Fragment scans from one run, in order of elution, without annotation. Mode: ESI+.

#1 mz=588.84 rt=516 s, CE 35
453.05(40) | 474.03(42) | 474.80(28) | 492.92(12) | 494.23(34) | 494.95(73) | 526.96(12) | 528.75(12) | 544.32(14) | 560.75(12) | 570.04(45) | 570.96(100) | 571.94(13) | 588.54(32)

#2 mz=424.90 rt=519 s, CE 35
158.94(100) | 330.99(12) | 405.33(6) | 406.73(35) | 407.90(4)

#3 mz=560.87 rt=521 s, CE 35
423.76(7) | 424.94(20) | 446.12(15) | 446.80(11) | 447.78(15) | 463.06(7) | 465.93(10) | 466.84(38) | 516.40(13) | 517.20(7) | 540.33(7) | 542.09(47) | 543.05(100) | 560.61(13)

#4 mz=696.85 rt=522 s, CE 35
560.78(100) | 582.08(6) | 582.92(15) | 603.08(8) | 678.52(29) | 679.39(6)

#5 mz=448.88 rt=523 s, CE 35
159.05(17) | 280.81(16) | 313.12(15) | 334.77(9) | 347.03(9) | 352.98(25) | 355.07(27) | 388.20(9) | 389.42(18) | 404.29(10) | 405.05(13) | 430.33(37) | 430.96(100) | 431.94(15)

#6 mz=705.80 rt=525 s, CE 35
447.09(14) | 515.85(18) | 569.89(32) | 571.03(64) | 591.79(20) | 592.82(100) | 612.71(40) | 648.38(17) | 663.28(18) | 669.10(21) | 681.71(14) | 688.13(52) | 688.93(98) | 692.40(13)

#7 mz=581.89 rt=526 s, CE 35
403.98(9) | 446.07(25) | 461.39(6) | 465.94(9) | 467.42(27) | 468.15(12) | 487.81(20) | 522.26(11) | 537.28(9) | 546.27(11) | 562.92(14) | 563.94(90) | 564.71(100) | 582.23(19)

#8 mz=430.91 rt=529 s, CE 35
158.98(100) | 295.03(16) | 316.87(17) | 336.99(26) | 341.07(7) | 342.04(11) | 343.08(8) | 411.95(8) | 412.81(25) | 430.57(4)

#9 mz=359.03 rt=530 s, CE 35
265.02(6) | 269.22(5) | 314.97(7) | 318.06(4) | 340.93(100) | 358.74(7)

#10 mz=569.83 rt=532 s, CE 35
348.07(8) | 383.00(19) | 390.23(8) | 432.99(11) | 434.01(26) | 454.78(12) | 475.64(42) | 483.80(7) | 497.06(9) | 509.51(13) | 550.94(33) | 551.90(100) | 552.91(15) | 569.61(21)

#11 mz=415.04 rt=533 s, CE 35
301.06(15) | 318.98(5) | 321.12(9) | 327.05(100) | 344.85(14) | 396.82(50) | 397.70(14) | 399.07(7) | 414.90(11)

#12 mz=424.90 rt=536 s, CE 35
158.90(100) | 289.00(9) | 309.32(4) | 330.08(8) | 330.93(26) | 352.19(6) | 380.98(7) | 405.60(7) | 406.74(64)

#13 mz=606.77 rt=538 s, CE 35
316.04(7) | 469.82(38) | 470.89(29) | 491.96(46) | 492.84(31) | 512.08(29) | 512.78(23) | 562.24(12) | 563.44(8) | 565.80(9) | 587.90(87) | 588.89(100) | 589.84(42) | 606.60(27)

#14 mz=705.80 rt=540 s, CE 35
310.11(19) | 510.39(16) | 568.82(78) | 590.37(57) | 591.06(45) | 591.87(35) | 605.74(17) | 609.52(19) | 611.68(100) | 620.08(25) | 669.25(18) | 675.15(15) | 686.94(29) | 687.86(90)

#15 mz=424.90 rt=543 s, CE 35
158.94(100) | 310.95(6) | 330.88(20) | 381.03(4) | 404.92(6) | 406.30(18) | 406.95(29) | 408.10(7)

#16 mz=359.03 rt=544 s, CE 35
265.00(12) | 270.00(7) | 314.73(8) | 326.95(7) | 340.87(100) | 358.75(6)

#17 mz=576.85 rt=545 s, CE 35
389.59(13) | 422.97(11) | 440.21(25) | 441.09(19) | 461.78(18) | 462.89(34) | 463.56(13) | 481.45(13) | 482.14(10) | 482.87(32) | 514.06(12) | 530.93(17) | 558.12(43) | 559.00(100)

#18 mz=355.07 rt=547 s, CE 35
267.05(100) | 284.98(15) | 336.81(21)

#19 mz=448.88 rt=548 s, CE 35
158.83(9) | 280.85(13) | 327.36(12) | 333.85(13) | 334.85(18) | 354.80(43) | 400.16(8) | 404.98(19) | 419.09(9) | 428.91(6) | 430.19(17) | 430.98(100) | 431.95(9) | 449.24(6)

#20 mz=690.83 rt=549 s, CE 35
554.48(28) | 555.32(22) | 575.63(65) | 576.75(68) | 579.19(15) | 596.16(27) | 596.90(33) | 645.92(12) | 649.80(18) | 667.06(16) | 671.75(57) | 672.84(100) | 673.55(21) | 690.53(35)

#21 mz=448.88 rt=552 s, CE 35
159.03(26) | 280.76(11) | 293.41(7) | 313.05(28) | 334.95(25) | 354.63(38) | 355.26(22) | 374.99(7) | 402.02(10) | 404.96(21) | 429.83(19) | 430.90(100) | 431.74(14) | 448.69(21)

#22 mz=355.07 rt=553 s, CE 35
267.09(100) | 284.93(14) | 336.88(20) | 337.99(5) | 339.14(6)

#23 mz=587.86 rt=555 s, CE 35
445.01(9) | 452.21(28) | 453.06(32) | 474.83(81) | 489.24(8) | 494.13(12) | 494.94(46) | 507.82(12) | 512.33(13) | 547.36(14) | 562.33(11) | 570.00(48) | 570.91(100) | 572.03(20)

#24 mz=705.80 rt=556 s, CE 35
423.69(14) | 521.11(14) | 559.12(14) | 564.09(15) | 569.00(53) | 570.00(49) | 590.84(89) | 591.86(100) | 611.22(57) | 611.92(14) | 661.12(29) | 687.42(81) | 688.09(88) | 688.85(29)

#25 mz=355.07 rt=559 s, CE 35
267.02(100) | 284.97(12) | 336.38(4) | 336.99(15)

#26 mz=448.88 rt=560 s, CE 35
159.06(17) | 177.01(8) | 299.17(8) | 312.92(19) | 334.12(8) | 334.96(18) | 354.09(14) | 355.03(31) | 388.03(20) | 403.63(8) | 405.00(14) | 430.26(35) | 431.03(100) | 431.76(9)

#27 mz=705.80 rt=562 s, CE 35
435.05(12) | 523.00(14) | 526.77(20) | 543.38(17) | 567.77(10) | 570.18(50) | 570.88(30) | 592.08(47) | 593.03(36) | 612.41(33) | 613.16(17) | 665.55(12) | 687.98(64) | 689.07(100)

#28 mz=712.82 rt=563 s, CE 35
526.97(20) | 577.61(26) | 578.76(67) | 579.45(38) | 600.58(100) | 601.41(39) | 619.71(24) | 620.76(40) | 622.02(35) | 670.83(26) | 682.84(51) | 696.27(85) | 696.95(78) | 697.82(29)

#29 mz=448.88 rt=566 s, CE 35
159.00(22) | 280.90(34) | 312.98(12) | 333.86(17) | 334.96(18) | 354.13(15) | 354.86(10) | 374.23(11) | 404.44(11) | 405.55(9) | 425.81(8) | 430.86(100) | 431.93(9) | 448.74(22)

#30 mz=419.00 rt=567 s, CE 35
305.13(7) | 324.38(10) | 325.12(20) | 330.06(7) | 400.34(12) | 400.99(100) | 401.73(8) | 403.00(27)

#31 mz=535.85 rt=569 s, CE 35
399.08(8) | 421.32(23) | 421.96(100) | 438.30(8) | 439.78(55) | 441.04(6) | 460.67(4) | 499.71(5) | 516.80(8) | 517.90(24) | 519.02(36) | 519.90(19) | 520.97(12) | 535.69(9)

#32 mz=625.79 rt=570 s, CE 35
488.95(29) | 490.10(15) | 510.92(49) | 511.75(21) | 530.90(18) | 531.97(14) | 536.95(10) | 581.81(17) | 583.77(13) | 601.82(9) | 606.80(100) | 607.81(93) | 608.81(31) | 625.71(8)

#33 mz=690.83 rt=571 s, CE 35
473.37(11) | 553.85(19) | 554.46(15) | 555.14(54) | 576.18(37) | 576.96(100) | 596.16(41) | 597.03(100) | 614.57(18) | 646.74(14) | 655.01(26) | 671.19(21) | 672.90(98) | 690.74(12)

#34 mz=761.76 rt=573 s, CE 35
430.98(12) | 488.89(8) | 490.08(8) | 624.87(41) | 625.97(37) | 646.86(70) | 647.79(36) | 664.87(30) | 666.73(11) | 667.97(21) | 726.25(13) | 743.51(100) | 744.49(24) | 761.95(14)

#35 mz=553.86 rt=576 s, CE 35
158.78(32) | 396.57(14) | 417.08(33) | 438.73(48) | 439.92(31) | 457.93(15) | 458.96(46) | 459.73(23) | 460.69(10) | 464.09(13) | 473.70(12) | 510.09(11) | 534.92(70) | 535.82(100)

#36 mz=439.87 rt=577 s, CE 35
158.98(6) | 345.92(6) | 421.82(100) | 439.68(23)

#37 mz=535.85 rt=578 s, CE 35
400.23(6) | 420.96(15) | 421.94(100) | 439.64(48) | 441.03(6) | 442.00(6) | 516.94(24) | 518.00(36) | 519.10(27) | 520.12(11) | 520.99(5) | 535.96(6)

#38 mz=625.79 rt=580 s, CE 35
337.11(12) | 376.18(12) | 488.91(32) | 490.00(17) | 510.90(46) | 511.98(51) | 531.11(22) | 531.92(36) | 537.06(14) | 605.34(11) | 606.88(63) | 607.76(100) | 608.98(27) | 625.86(13)

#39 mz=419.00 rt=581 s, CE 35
325.06(24) | 374.79(5) | 400.89(100) | 402.02(9) | 402.97(22)

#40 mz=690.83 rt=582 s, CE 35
432.19(10) | 554.90(64) | 576.05(25) | 576.78(38) | 596.76(67) | 602.03(13) | 606.83(12) | 615.63(14) | 631.93(15) | 647.20(22) | 662.65(16) | 672.22(100) | 672.93(48) | 673.64(46)

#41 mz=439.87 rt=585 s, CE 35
158.94(72) | 326.86(11) | 345.19(6) | 346.45(13) | 347.18(12) | 395.70(10) | 399.07(7) | 399.94(8) | 410.78(6) | 411.94(7) | 421.87(100) | 422.93(95) | 423.92(15) | 439.65(17)

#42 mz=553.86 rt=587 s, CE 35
158.94(38) | 416.81(11) | 438.88(17) | 439.80(27) | 457.86(15) | 458.84(16) | 459.94(25) | 481.86(8) | 508.84(12) | 523.80(18) | 534.41(18) | 535.78(100) | 536.78(9) | 553.55(11)

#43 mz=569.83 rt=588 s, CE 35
433.08(35) | 455.31(50) | 475.90(49) | 485.73(12) | 508.11(12) | 509.82(34) | 521.32(13) | 528.79(16) | 535.64(20) | 540.23(16) | 551.17(82) | 552.18(100) | 553.71(12) | 569.76(53)

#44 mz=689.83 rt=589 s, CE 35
554.64(52) | 555.36(35) | 576.06(19) | 576.92(27) | 594.40(35) | 595.91(16) | 596.91(49) | 597.86(17) | 614.58(16) | 628.30(20) | 670.87(16) | 672.11(100) | 672.93(60) | 673.93(24)

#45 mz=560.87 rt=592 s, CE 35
158.79(15) | 424.05(11) | 424.99(47) | 445.84(25) | 446.98(13) | 463.31(16) | 464.84(12) | 466.66(77) | 472.22(19) | 483.68(12) | 515.74(14) | 541.86(23) | 542.84(100) | 560.88(12)

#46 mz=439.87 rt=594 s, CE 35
158.97(5) | 346.07(5) | 420.47(7) | 421.79(100) | 439.66(18)

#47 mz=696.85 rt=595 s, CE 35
560.75(100) | 582.95(11) | 602.66(10) | 678.07(8) | 678.89(17) | 679.78(6)

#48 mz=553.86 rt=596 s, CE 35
158.99(19) | 281.23(7) | 417.08(14) | 417.98(12) | 422.09(7) | 438.65(25) | 440.08(30) | 460.04(25) | 477.29(25) | 509.38(7) | 523.30(6) | 534.97(66) | 536.07(100) | 536.90(17)

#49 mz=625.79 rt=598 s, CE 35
488.92(52) | 490.00(18) | 510.77(27) | 511.91(42) | 529.98(25) | 531.02(27) | 531.91(36) | 580.70(23) | 581.71(21) | 583.72(19) | 589.61(18) | 599.88(17) | 606.96(100) | 607.89(86)

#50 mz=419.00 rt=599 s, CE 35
304.95(10) | 325.01(19) | 401.06(100) | 402.04(6) | 403.11(23)

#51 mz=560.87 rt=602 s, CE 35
158.88(12) | 424.88(32) | 439.21(10) | 446.76(47) | 466.16(51) | 466.93(79) | 471.08(7) | 516.79(11) | 517.99(12) | 519.73(7) | 541.24(11) | 542.16(84) | 543.09(100) | 543.94(17)

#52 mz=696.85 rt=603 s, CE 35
560.91(100) | 582.08(4) | 582.98(7) | 603.11(4) | 678.00(6) | 678.91(12)

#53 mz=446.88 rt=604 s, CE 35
159.02(42) | 219.15(16) | 280.91(29) | 313.01(28) | 325.35(21) | 335.04(28) | 354.92(100) | 367.22(20) | 404.60(36) | 406.94(24) | 407.94(21) | 418.99(17) | 430.27(90) | 431.00(90)

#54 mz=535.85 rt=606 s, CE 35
398.96(5) | 421.26(19) | 421.94(100) | 439.69(30) | 442.00(7) | 490.61(6) | 517.01(9) | 517.85(22) | 519.00(22) | 520.00(7) | 535.95(5)

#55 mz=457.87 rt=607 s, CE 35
158.96(73) | 321.94(24) | 342.12(11) | 342.83(12) | 344.17(13) | 363.31(16) | 364.04(36) | 385.37(12) | 430.34(15) | 439.22(47) | 439.99(100) | 440.99(55) | 443.14(19) | 457.60(27)

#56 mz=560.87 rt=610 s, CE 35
340.60(12) | 424.87(42) | 432.32(11) | 445.92(25) | 446.94(37) | 465.45(18) | 466.80(74) | 476.76(11) | 519.67(9) | 529.06(16) | 542.20(72) | 543.02(100) | 543.77(11) | 560.62(17)

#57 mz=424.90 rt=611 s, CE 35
158.96(100) | 310.44(8) | 330.22(4) | 330.94(25) | 380.98(5) | 405.14(6) | 405.89(9) | 407.06(35)

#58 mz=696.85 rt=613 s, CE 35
560.84(100) | 582.07(5) | 582.92(12) | 602.99(6) | 678.29(7) | 678.99(12)

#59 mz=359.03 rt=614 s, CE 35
245.15(4) | 264.97(7) | 268.15(4) | 269.16(5) | 315.18(5) | 327.12(5) | 339.06(5) | 340.93(100) | 341.94(5) | 358.65(7)

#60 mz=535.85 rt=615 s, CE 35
421.83(100) | 439.75(30) | 441.02(7) | 441.82(9) | 517.75(25) | 518.90(21) | 519.98(7)

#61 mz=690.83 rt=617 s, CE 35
488.18(20) | 553.70(17) | 554.75(69) | 569.06(22) | 572.65(16) | 576.22(33) | 576.93(98) | 596.41(62) | 597.15(16) | 606.93(16) | 649.68(25) | 667.47(23) | 672.20(78) | 672.96(100)

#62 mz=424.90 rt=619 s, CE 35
158.88(100) | 330.82(17) | 380.20(6) | 406.18(21) | 406.94(20) | 424.92(4)

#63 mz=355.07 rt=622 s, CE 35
266.97(100) | 284.97(7) | 336.73(16)

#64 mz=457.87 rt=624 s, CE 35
158.95(80) | 329.47(11) | 342.95(10) | 351.18(16) | 362.59(14) | 363.37(17) | 364.09(37) | 372.57(10) | 381.41(16) | 416.93(17) | 439.22(37) | 440.00(100) | 440.97(11) | 443.13(11)

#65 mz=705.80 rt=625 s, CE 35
455.70(18) | 565.73(31) | 571.05(49) | 591.71(50) | 592.78(100) | 607.92(15) | 612.35(22) | 613.01(33) | 633.54(21) | 644.70(18) | 674.93(16) | 687.98(55) | 688.75(78) | 689.59(15)

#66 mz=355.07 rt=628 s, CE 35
260.86(7) | 267.08(100) | 284.31(4) | 284.94(10) | 336.87(20) | 338.97(7)

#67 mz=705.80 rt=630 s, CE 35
533.75(10) | 570.28(25) | 571.03(19) | 589.82(12) | 592.02(43) | 592.94(50) | 610.16(9) | 612.03(34) | 612.84(11) | 621.08(10) | 665.83(8) | 688.00(34) | 688.78(100) | 690.11(15)

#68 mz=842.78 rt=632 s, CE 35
560.96(100) | 663.01(29) | 705.83(50) | 706.79(55) | 728.02(43) | 728.82(82) | 746.36(26) | 748.32(48) | 763.06(29) | 793.17(39) | 798.78(29) | 821.54(39) | 824.22(30) | 825.69(29)

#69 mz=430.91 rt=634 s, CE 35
158.97(100) | 294.91(16) | 316.85(15) | 336.97(21) | 341.20(6) | 342.19(12) | 343.09(8) | 412.09(13) | 412.94(21) | 414.22(4)

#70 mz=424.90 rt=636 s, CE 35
158.97(100) | 330.99(10) | 384.00(4) | 406.01(7) | 407.01(37) | 407.91(8)

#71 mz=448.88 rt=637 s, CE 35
158.98(9) | 334.18(8) | 335.09(20) | 336.91(5) | 352.07(7) | 354.30(14) | 354.96(45) | 387.23(8) | 404.88(6) | 407.41(11) | 418.05(6) | 428.98(9) | 430.62(100) | 431.60(17)

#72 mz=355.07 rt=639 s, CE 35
267.03(100) | 284.85(14) | 336.22(4) | 336.93(23) | 339.21(6)

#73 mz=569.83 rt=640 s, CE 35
431.90(9) | 432.90(10) | 454.98(27) | 455.93(18) | 474.82(19) | 475.94(21) | 506.95(12) | 525.89(9) | 528.70(9) | 550.86(38) | 551.79(100) | 552.54(16) | 553.15(11) | 569.68(24)

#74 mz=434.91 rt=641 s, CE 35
320.77(8) | 340.93(69) | 355.12(7) | 358.68(10) | 370.11(7) | 379.22(6) | 390.08(9) | 390.99(8) | 404.56(11) | 406.15(7) | 416.10(37) | 416.97(100) | 418.09(6) | 434.94(5)

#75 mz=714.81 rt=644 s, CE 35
578.37(19) | 579.03(31) | 599.04(22) | 600.09(17) | 600.84(41) | 604.09(13) | 616.59(20) | 617.77(15) | 619.86(24) | 620.81(27) | 670.81(22) | 696.04(46) | 696.68(100) | 697.34(25)

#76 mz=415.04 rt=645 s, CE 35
300.99(5) | 320.52(5) | 321.28(8) | 326.29(9) | 326.98(100) | 344.37(5) | 344.98(6) | 370.91(5) | 396.30(8) | 396.92(50) | 397.83(9) | 398.89(4)

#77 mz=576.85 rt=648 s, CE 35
429.31(15) | 440.06(10) | 441.01(17) | 462.98(18) | 480.20(10) | 482.79(51) | 513.61(16) | 529.41(11) | 533.07(15) | 535.72(10) | 557.82(12) | 558.69(100) | 559.82(22) | 576.63(35)

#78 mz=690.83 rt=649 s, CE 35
554.47(22) | 555.15(15) | 557.73(15) | 576.19(77) | 577.11(40) | 595.88(19) | 596.79(57) | 642.32(17) | 649.62(15) | 655.04(22) | 671.73(55) | 672.72(100) | 673.85(32) | 675.69(16)

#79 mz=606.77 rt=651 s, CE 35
471.01(22) | 487.81(11) | 491.39(12) | 492.18(32) | 493.03(15) | 512.87(21) | 561.21(9) | 562.75(14) | 576.01(10) | 579.03(15) | 587.91(57) | 588.85(100) | 589.76(11) | 607.03(10)

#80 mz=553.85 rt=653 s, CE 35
158.89(24) | 416.89(21) | 418.01(26) | 438.71(21) | 439.92(39) | 459.83(32) | 490.53(13) | 491.22(15) | 492.43(22) | 509.39(25) | 510.34(14) | 535.23(79) | 535.93(100) | 536.69(29)

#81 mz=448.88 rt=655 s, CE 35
159.06(18) | 164.75(13) | 312.99(30) | 335.04(39) | 354.70(50) | 372.80(14) | 386.11(24) | 403.06(14) | 407.75(21) | 422.57(17) | 428.73(14) | 430.34(78) | 431.10(100) | 431.93(32)

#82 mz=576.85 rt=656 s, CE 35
404.45(12) | 408.54(13) | 434.91(16) | 440.94(12) | 461.79(18) | 462.89(18) | 482.68(33) | 515.69(11) | 533.14(18) | 533.86(20) | 535.91(15) | 557.64(31) | 558.64(100) | 577.03(18)

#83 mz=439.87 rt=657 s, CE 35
421.16(19) | 422.01(100)

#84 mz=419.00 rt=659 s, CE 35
304.77(11) | 325.03(17) | 400.91(100) | 403.02(27)

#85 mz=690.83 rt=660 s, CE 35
443.40(15) | 501.74(15) | 554.31(28) | 555.12(28) | 576.01(18) | 576.66(18) | 596.70(56) | 617.03(15) | 619.07(14) | 649.98(18) | 660.42(17) | 672.30(73) | 673.27(100) | 690.86(22)

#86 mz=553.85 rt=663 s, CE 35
158.92(35) | 405.19(10) | 416.98(14) | 438.67(20) | 439.82(44) | 458.89(15) | 459.82(26) | 509.01(26) | 517.64(11) | 534.12(23) | 535.05(67) | 535.82(100) | 536.88(47) | 553.56(25)

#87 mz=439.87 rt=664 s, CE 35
158.85(56) | 326.79(9) | 344.93(8) | 346.10(12) | 346.98(19) | 396.15(7) | 397.02(8) | 398.09(9) | 399.85(6) | 420.21(10) | 421.85(57) | 422.87(100) | 423.98(15) | 440.08(13)

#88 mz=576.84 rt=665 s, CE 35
275.05(5) | 440.77(14) | 441.37(7) | 462.16(15) | 462.94(10) | 481.88(13) | 482.95(22) | 530.37(6) | 531.97(16) | 535.34(7) | 547.70(6) | 558.85(100) | 559.87(14) | 576.49(9)

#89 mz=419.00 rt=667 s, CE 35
304.95(8) | 324.27(4) | 324.95(16) | 330.16(4) | 374.41(5) | 400.92(100) | 401.88(6) | 403.02(14)

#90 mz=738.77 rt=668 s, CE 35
602.41(13) | 603.20(14) | 606.83(17) | 623.74(26) | 624.70(45) | 644.09(10) | 644.90(15) | 665.83(11) | 675.86(10) | 693.85(17) | 694.81(10) | 719.74(26) | 720.64(100) | 721.72(34)

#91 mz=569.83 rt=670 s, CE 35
432.73(14) | 474.52(23) | 475.90(23) | 484.05(11) | 490.20(13) | 510.35(16) | 525.11(14) | 528.89(12) | 539.56(12) | 541.74(10) | 551.21(60) | 551.96(100) | 553.10(23) | 569.77(34)

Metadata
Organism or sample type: Homo sapiens
Mass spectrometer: Thermo LTQ XL
Material: sweat
Fraction: gel slice 3
Treatment: exercise on treadmill
Method: gel loaded with 175ug_Peptide
Sample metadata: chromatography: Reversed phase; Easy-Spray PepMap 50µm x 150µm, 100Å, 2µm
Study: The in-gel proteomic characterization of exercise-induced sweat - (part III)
